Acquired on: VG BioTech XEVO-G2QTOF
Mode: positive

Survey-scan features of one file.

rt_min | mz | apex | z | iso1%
1.26 | 139.038 | 1.3e2 | - | -
1.27 | 544.072 | 4.1e2 | - | -
1.27 | 158.016 | 3.3e2 | - | -
1.27 | 277.030 | 3.3e2 | 1 | 23
1.27 | 435.982 | 2.4e2 | - | -
1.28 | 335.940 | 5.1e2 | - | -
1.28 | 394.985 | 3.4e2 | 1 | 39
1.28 | 141.955 | 2.0e2 | - | -
1.28 | 206.105 | 1.4e2 | - | -
1.28 | 440.990 | 1.2e2 | - | -
1.28 | 137.079 | 1.2e2 | - | -
1.29 | 500.084 | 5.3e2 | - | -
1.29 | 204.126 | 3.0e2 | - | -
1.29 | 545.081 | 2.7e2 | - | -
1.29 | 166.085 | 2.2e2 | - | -
1.29 | 245.944 | 2.2e2 | - | -
1.29 | 68.997 | 1.9e2 | - | -
1.29 | 243.086 | 1.8e2 | - | -
1.29 | 220.123 | 1.6e2 | - | -
1.29 | 142.085 | 1.6e2 | - | -
1.29 | 134.044 | 1.2e2 | - | -
1.29 | 101.059 | 1.1e2 | - | -
1.31 | 500.079 | 4.1e2 | - | -
1.31 | 150.056 | 3.9e2 | - | -
1.31 | 263.021 | 1.5e2 | - | -
1.31 | 645.166 | 1.4e2 | - | -
1.31 | 217.059 | 1.3e2 | - | -
1.31 | 440.020 | 1.3e2 | - | -
1.34 | 188.130 | 3.6e2 | - | -
1.34 | 189.038 | 2.9e2 | - | -
1.34 | 188.054 | 2.1e2 | - | -
1.34 | 382.021 | 1.4e2 | - | -
1.35 | 188.094 | 3.5e2 | - | -
1.35 | 117.053 | 2.3e2 | - | -
1.35 | 143.033 | 2.1e2 | - | -
1.35 | 165.055 | 1.3e2 | - | -
1.35 | 158.001 | 1.3e2 | - | -
1.37 | 187.939 | 2.0e2 | - | -
1.37 | 211.064 | 2.0e2 | - | -
1.37 | 470.073 | 1.8e2 | - | -
1.37 | 545.071 | 1.2e2 | - | -
1.38 | 342.171 | 1.7e2 | - | -
1.38 | 336.081 | 1.2e2 | - | -
1.39 | 109.028 | 2.0e2 | - | -
1.39 | 263.000 | 1.7e2 | - | -
1.39 | 263.016 | 1.5e2 | - | -
1.39 | 231.102 | 1.4e2 | - | -
1.40 | 335.083 | 4.3e2 | - | -
1.40 | 148.056 | 3.4e2 | - | -
1.40 | 116.072 | 3.2e2 | - | -
1.40 | 202.948 | 2.6e2 | - | -
1.40 | 162.077 | 2.1e2 | - | -
1.40 | 145.051 | 2.0e2 | - | -
1.40 | 344.086 | 1.8e2 | - | -
1.40 | 158.118 | 1.6e2 | - | -
1.40 | 173.963 | 1.2e2 | - | -
1.41 | 303.151 | 4.4e2 | - | -
1.41 | 172.097 | 4.0e2 | - | -
1.41 | 181.053 | 3.5e2 | - | -
1.41 | 307.077 | 3.0e2 | - | -
1.41 | 116.069 | 2.6e2 | - | -
1.41 | 138.057 | 1.8e2 | - | -
1.42 | 181.048 | 2.1e2 | - | -
1.42 | 147.073 | 1.2e2 | - | -
1.43 | 465.207 | 5.8e2 | - | -
1.43 | 269.151 | 5.4e2 | - | -
1.43 | 394.989 | 5.1e2 | - | -
1.43 | 141.962 | 1.6e2 | - | -
1.43 | 131.021 | 1.2e2 | - | -
1.44 | 154.085 | 5.0e2 | - | -
1.44 | 114.054 | 2.6e2 | - | -
1.44 | 391.984 | 2.4e2 | - | -
1.44 | 174.113 | 2.1e2 | - | -
1.44 | 199.151 | 1.9e2 | - | -
1.44 | 439.989 | 1.5e2 | - | -
1.48 | 263.955 | 6.0e2 | - | -
1.48 | 201.956 | 5.8e2 | - | -
1.48 | 148.060 | 4.6e2 | - | -
1.48 | 277.067 | 3.7e2 | - | -
1.48 | 172.010 | 2.4e2 | - | -
1.48 | 120.066 | 1.7e2 | - | -
1.48 | 186.111 | 1.7e2 | - | -
1.48 | 440.970 | 1.7e2 | - | -
1.48 | 212.010 | 1.4e2 | - | -
1.48 | 190.107 | 1.4e2 | - | -
1.48 | 163.038 | 1.2e2 | - | -
1.49 | 291.952 | 4.6e2 | - | -
1.49 | 144.102 | 4.5e2 | - | -
1.49 | 394.979 | 3.3e2 | - | -
1.49 | 101.058 | 2.5e2 | - | -
1.49 | 242.137 | 2.5e2 | - | -
1.49 | 391.994 | 2.1e2 | - | -
1.49 | 215.011 | 2.1e2 | - | -
1.49 | 440.058 | 2.0e2 | - | -
1.49 | 210.062 | 1.8e2 | - | -
1.49 | 395.985 | 1.8e2 | - | -
1.49 | 206.015 | 1.3e2 | - | -
1.50 | 140.005 | 4.4e2 | - | -
1.50 | 440.981 | 3.2e2 | - | -
1.50 | 193.034 | 2.3e2 | - | -
1.50 | 347.974 | 2.1e2 | - | -
1.50 | 391.970 | 1.4e2 | - | -
1.50 | 242.982 | 1.4e2 | - | -
1.50 | 435.974 | 1.4e2 | - | -
1.50 | 120.063 | 1.3e2 | - | -
1.50 | 436.983 | 1.3e2 | - | -
1.52 | 158.149 | 2.6e2 | - | -
1.52 | 289.980 | 1.7e2 | - | -
1.52 | 682.913 | 1.3e2 | - | -
1.53 | 174.050 | 3.9e2 | - | -
1.53 | 68.999 | 1.7e2 | - | -
1.53 | 217.057 | 1.3e2 | - | -
1.53 | 245.954 | 1.3e2 | - | -
1.54 | 206.011 | 2.0e2 | - | -
1.54 | 262.996 | 2.0e2 | - | -
1.54 | 112.011 | 1.7e2 | - | -
1.55 | 142.122 | 2.0e2 | - | -
1.55 | 171.028 | 1.3e2 | - | -
1.56 | 211.064 | 1.9e2 | - | -
1.56 | 287.978 | 1.7e2 | - | -
1.56 | 147.078 | 1.5e2 | - | -
1.56 | 235.003 | 1.4e2 | - | -
1.57 | 381.082 | 4.2e2 | - | -
1.57 | 269.147 | 3.7e2 | - | -
1.57 | 202.068 | 1.6e2 | - | -
1.57 | 155.035 | 1.3e2 | - | -
1.57 | 158.044 | 1.2e2 | - | -
1.58 | 242.065 | 2.9e2 | - | -
1.58 | 332.562 | 1.7e2 | - | -
1.58 | 252.142 | 1.3e2 | - | -
1.60 | 160.107 | 5.9e2 | - | -
1.60 | 142.085 | 2.0e2 | - | -
1.60 | 428.041 | 1.9e2 | - | -
1.60 | 143.036 | 1.5e2 | - | -
1.60 | 132.135 | 1.4e2 | - | -
1.61 | 188.089 | 5.6e2 | - | -
1.61 | 158.116 | 3.1e2 | - | -
1.61 | 123.055 | 2.1e2 | - | -
1.61 | 346.118 | 1.8e2 | - | -
1.61 | 146.082 | 1.6e2 | - | -
1.61 | 171.032 | 1.4e2 | - | -
1.61 | 664.108 | 1.4e2 | - | -
1.61 | 130.009 | 1.3e2 | - | -
1.62 | 182.079 | 3.8e2 | - | -
1.62 | 242.069 | 2.6e2 | - | -
1.62 | 144.067 | 1.4e2 | - | -
1.63 | 147.031 | 3.6e2 | - | -
1.63 | 346.127 | 3.1e2 | - | -
1.63 | 335.936 | 2.3e2 | - | -
1.63 | 178.089 | 2.2e2 | - | -
1.64 | 201.951 | 1.7e2 | - | -
1.64 | 85.027 | 1.2e2 | - | -
1.64 | 186.956 | 1.2e2 | - | -
1.64 | 130.967 | 2.6e2 | - | -
1.64 | 202.143 | 2.5e2 | - | -
1.64 | 114.054 | 2.2e2 | - | -
1.64 | 262.999 | 1.2e2 | - | -
1.65 | 128.954 | 1.7e2 | - | -
1.65 | 110.007 | 1.6e2 | - | -
1.65 | 143.958 | 1.7e2 | - | -
1.65 | 307.087 | 1.5e2 | - | -
1.65 | 263.951 | 1.4e2 | - | -
1.65 | 182.980 | 1.2e2 | - | -
1.66 | 165.054 | 3.6e2 | - | -
1.66 | 145.048 | 2.7e2 | - | -
1.67 | 172.060 | 1.8e2 | - | -
1.67 | 157.008 | 2.2e2 | - | -
1.67 | 345.087 | 1.7e2 | - | -
1.67 | 291.957 | 1.5e2 | - | -
1.67 | 171.026 | 1.4e2 | - | -
1.68 | 202.949 | 3.3e2 | - | -
1.68 | 114.056 | 2.3e2 | - | -
1.68 | 364.231 | 2.2e2 | - | -
1.68 | 128.016 | 1.2e2 | - | -
1.68 | 278.125 | 2.4e2 | - | -
1.68 | 242.136 | 1.8e2 | - | -
1.68 | 163.060 | 1.2e2 | - | -
1.69 | 141.959 | 4.4e2 | - | -
1.69 | 277.067 | 3.7e2 | - | -
1.69 | 333.140 | 2.1e2 | - | -
1.69 | 85.030 | 1.4e2 | - | -
1.69 | 130.122 | 1.4e2 | - | -
1.69 | 230.986 | 1.2e2 | - | -
1.69 | 115.040 | 2.1e2 | - | -
1.69 | 135.945 | 1.4e2 | - | -
1.69 | 174.113 | 1.3e2 | - | -
1.70 | 127.039 | 4.3e2 | - | -
1.70 | 202.952 | 2.4e2 | - | -
1.70 | 230.139 | 2.0e2 | - | -
1.70 | 242.622 | 2.0e2 | - | -
1.70 | 263.955 | 1.6e2 | - | -
1.70 | 148.065 | 1.5e2 | - | -
1.70 | 289.062 | 1.5e2 | - | -
1.71 | 215.137 | 1.9e2 | - | -
1.71 | 157.050 | 1.4e2 | - | -
1.71 | 186.954 | 1.3e2 | - | -
1.71 | 163.043 | 1.2e2 | - | -
1.72 | 111.005 | 1.3e2 | - | -
1.72 | 132.137 | 1.3e2 | - | -
1.72 | 114.969 | 1.2e2 | - | -
1.72 | 202.142 | 4.7e2 | - | -
1.72 | 128.950 | 2.8e2 | - | -
1.72 | 163.057 | 1.9e2 | - | -
1.72 | 252.143 | 1.7e2 | - | -
1.73 | 190.071 | 3.0e2 | - | -
1.73 | 219.052 | 1.6e2 | - | -
1.76 | 292.023 | 4.6e2 | - | -
1.76 | 227.140 | 3.9e2 | - | -
1.76 | 136.075 | 3.8e2 | - | -
1.76 | 239.112 | 3.5e2 | - | -
1.76 | 242.625 | 3.4e2 | - | -
1.76 | 234.110 | 3.0e2 | - | -
1.78 | 136.073 | 5.8e2 | - | -
1.78 | 101.022 | 2.5e2 | - | -
1.78 | 188.055 | 2.1e2 | - | -
1.78 | 191.045 | 2.0e2 | - | -
1.78 | 97.028 | 2.0e2 | - | -
1.78 | 158.116 | 1.5e2 | - | -
1.78 | 128.106 | 1.1e2 | - | -
1.80 | 176.090 | 4.6e2 | - | -
1.80 | 130.088 | 2.0e2 | - | -
1.80 | 123.043 | 1.7e2 | - | -
1.80 | 307.076 | 1.4e2 | - | -
1.80 | 164.040 | 1.3e2 | - | -
1.80 | 170.079 | 1.1e2 | - | -
1.81 | 170.044 | 4.5e2 | - | -
1.81 | 416.193 | 4.0e2 | - | -
1.81 | 480.215 | 3.0e2 | - | -
1.81 | 632.261 | 2.5e2 | - | -
1.81 | 280.143 | 2.2e2 | - | -
1.81 | 130.969 | 2.1e2 | - | -
1.83 | 484.217 | 3.9e2 | - | -
1.83 | 93.069 | 3.6e2 | - | -
1.83 | 142.049 | 3.0e2 | - | -
1.83 | 156.064 | 1.5e2 | - | -
1.83 | 339.071 | 1.2e2 | - | -
1.83 | 294.103 | 1.2e2 | - | -
1.85 | 415.208 | 4.1e2 | - | -
1.85 | 133.100 | 2.6e2 | - | -
1.85 | 159.027 | 1.9e2 | - | -
1.85 | 174.072 | 1.6e2 | - | -
1.85 | 219.042 | 1.2e2 | - | -
1.86 | 309.200 | 5.5e2 | - | -
1.86 | 226.070 | 2.6e2 | - | -
1.86 | 198.076 | 1.8e2 | - | -
1.86 | 295.144 | 1.5e2 | - | -
1.86 | 149.060 | 1.4e2 | - | -
1.86 | 260.114 | 1.4e2 | - | -
1.90 | 212.092 | 3.6e2 | - | -
1.90 | 322.095 | 3.2e2 | - | -
1.90 | 169.976 | 1.6e2 | - | -
1.90 | 285.111 | 1.5e2 | - | -
1.90 | 145.081 | 1.2e2 | - | -
1.91 | 200.165 | 5.1e2 | - | -
1.91 | 143.033 | 2.2e2 | - | -
1.91 | 188.123 | 1.9e2 | - | -
1.91 | 242.154 | 1.8e2 | - | -
1.91 | 164.072 | 1.5e2 | - | -
1.93 | 258.648 | 2.8e2 | 2 | 48
1.93 | 115.038 | 1.7e2 | - | -
1.93 | 306.148 | 1.4e2 | - | -
1.94 | 125.063 | 5.4e2 | - | -
1.94 | 158.002 | 4.6e2 | - | -
1.94 | 232.097 | 3.8e2 | - | -
1.94 | 341.136 | 3.7e2 | - | -
1.94 | 348.130 | 2.1e2 | - | -
1.94 | 140.105 | 1.8e2 | - | -
1.95 | 128.952 | 3.0e2 | - | -
1.95 | 130.964 | 2.8e2 | - | -
1.95 | 257.113 | 1.9e2 | - | -
1.95 | 198.073 | 1.9e2 | - | -
1.95 | 341.121 | 1.5e2 | - | -
1.95 | 147.028 | 1.2e2 | - | -
1.95 | 111.019 | 1.2e2 | - | -
1.95 | 465.127 | 1.2e2 | - | -
1.96 | 146.058 | 5.4e2 | - | -
1.96 | 123.043 | 2.9e2 | - | -
1.98 | 422.112 | 3.7e2 | - | -
1.98 | 114.055 | 1.7e2 | - | -
1.98 | 140.035 | 1.4e2 | - | -
1.98 | 213.071 | 1.2e2 | - | -
1.99 | 302.085 | 4.4e2 | - | -
1.99 | 291.080 | 3.6e2 | - | -
1.99 | 166.081 | 3.1e2 | - | -
1.99 | 150.052 | 2.3e2 | - | -
1.99 | 151.037 | 2.2e2 | - | -
1.99 | 140.069 | 2.1e2 | - | -
1.99 | 133.029 | 1.8e2 | - | -
1.99 | 251.641 | 1.6e2 | - | -
2.03 | 144.100 | 2.6e2 | - | -
2.03 | 137.056 | 2.4e2 | - | -
2.04 | 171.989 | 1.1e2 | - | -
2.06 | 209.092 | 6.0e2 | - | -
2.06 | 258.098 | 5.1e2 | - | -
2.06 | 318.040 | 4.5e2 | - | -
2.06 | 253.127 | 3.0e2 | - | -
2.06 | 153.056 | 2.3e2 | - | -
2.06 | 150.057 | 2.2e2 | - | -
2.06 | 211.104 | 1.4e2 | - | -
2.08 | 85.028 | 4.1e2 | - | -
2.08 | 153.052 | 3.9e2 | - | -
2.08 | 172.061 | 3.9e2 | - | -
2.08 | 319.046 | 2.9e2 | - | -
2.08 | 353.128 | 2.9e2 | - | -
2.08 | 163.061 | 2.7e2 | - | -
2.08 | 97.028 | 2.7e2 | - | -
2.08 | 306.185 | 1.5e2 | - | -
2.08 | 138.055 | 1.4e2 | - | -
2.08 | 604.231 | 1.3e2 | - | -
2.10 | 129.137 | 2.6e2 | - | -
2.10 | 195.067 | 1.7e2 | - | -
2.10 | 168.072 | 1.7e2 | - | -
2.10 | 113.060 | 1.6e2 | - | -
2.11 | 146.165 | 6.1e2 | - | -
2.11 | 209.047 | 4.7e2 | - | -
2.11 | 109.028 | 1.9e2 | - | -
2.11 | 425.153 | 1.7e2 | - | -
2.14 | 225.083 | 4.0e2 | - | -
2.14 | 167.071 | 2.6e2 | - | -
2.14 | 128.948 | 2.6e2 | - | -
2.14 | 141.053 | 2.2e2 | - | -
2.14 | 110.020 | 2.0e2 | - | -
2.14 | 390.134 | 1.9e2 | - | -
2.14 | 146.088 | 1.9e2 | - | -
2.14 | 454.165 | 1.6e2 | - | -
2.14 | 138.090 | 1.3e2 | - | -
2.14 | 322.139 | 1.2e2 | - | -
2.14 | 608.252 | 1.2e2 | - | -
2.14 | 478.144 | 1.2e2 | - | -
2.16 | 467.048 | 4.5e2 | - | -
2.16 | 371.097 | 3.6e2 | - | -
2.16 | 313.096 | 3.5e2 | - | -
2.16 | 192.103 | 2.2e2 | - | -
2.16 | 111.043 | 2.0e2 | - | -
2.16 | 307.131 | 1.7e2 | - | -
2.16 | 145.029 | 1.6e2 | - | -
2.18 | 488.176 | 3.8e2 | - | -
2.18 | 147.066 | 2.5e2 | - | -
2.18 | 182.985 | 2.2e2 | - | -
2.18 | 175.058 | 2.0e2 | - | -
2.18 | 165.049 | 1.9e2 | - | -
2.20 | 621.231 | 5.1e2 | - | -
2.20 | 129.053 | 2.7e2 | - | -
2.20 | 401.148 | 2.4e2 | - | -
2.20 | 291.084 | 2.0e2 | - | -
2.21 | 556.219 | 3.5e2 | - | -
2.23 | 125.566 | 2.9e2 | - | -
2.23 | 181.047 | 2.5e2 | - | -
2.23 | 200.093 | 1.1e2 | - | -
2.24 | 138.055 | 4.9e2 | - | -
2.24 | 157.048 | 4.6e2 | - | -
2.24 | 135.044 | 2.3e2 | - | -
2.24 | 151.077 | 1.6e2 | - | -
2.24 | 327.113 | 1.5e2 | - | -
2.24 | 353.082 | 1.4e2 | - | -
2.24 | 323.215 | 1.4e2 | - | -
2.30 | 209.094 | 4.9e2 | - | -
2.30 | 635.254 | 1.7e2 | - | -
2.30 | 359.130 | 1.6e2 | - | -
2.30 | 321.150 | 1.2e2 | - | -
2.32 | 455.653 | 2.4e2 | - | -
2.32 | 202.950 | 2.1e2 | - | -
2.34 | 414.189 | 6.0e2 | - | -
2.34 | 429.172 | 2.9e2 | - | -
2.34 | 141.958 | 2.9e2 | - | -
2.34 | 635.239 | 2.0e2 | - | -
2.34 | 250.094 | 1.8e2 | - | -
2.34 | 609.114 | 1.3e2 | - | -
2.34 | 295.076 | 1.3e2 | - | -
2.36 | 570.185 | 5.2e2 | - | -
2.36 | 182.081 | 4.6e2 | - | -
2.36 | 429.161 | 3.8e2 | - | -
2.36 | 162.575 | 2.8e2 | - | -
2.36 | 121.063 | 2.7e2 | - | -
2.36 | 186.961 | 1.3e2 | - | -
2.40 | 89.107 | 6.0e2 | - | -
2.40 | 171.064 | 3.7e2 | - | -
2.40 | 444.134 | 1.3e2 | - | -
2.42 | 139.038 | 3.2e2 | - | -
2.42 | 173.042 | 1.3e2 | - | -
2.44 | 258.132 | 2.5e2 | - | -
2.46 | 164.069 | 2.1e2 | - | -
2.46 | 138.055 | 1.5e2 | - | -
2.46 | 371.092 | 1.3e2 | - | -
2.47 | 158.964 | 5.3e2 | - | -
2.47 | 193.070 | 5.0e2 | - | -
2.47 | 251.102 | 3.0e2 | - | -
2.47 | 182.982 | 2.6e2 | - | -
2.47 | 167.069 | 2.5e2 | - | -
2.47 | 225.078 | 2.2e2 | - | -
2.47 | 181.086 | 2.1e2 | - | -
2.49 | 129.056 | 1.4e2 | - | -
2.49 | 309.099 | 1.3e2 | - | -
2.50 | 147.044 | 6.0e2 | - | -
2.50 | 218.118 | 4.0e2 | - | -
2.50 | 229.154 | 1.8e2 | - | -
2.50 | 320.172 | 1.5e2 | - | -
2.53 | 169.976 | 2.4e2 | - | -
2.53 | 240.159 | 2.1e2 | - | -
2.53 | 249.075 | 1.9e2 | - | -
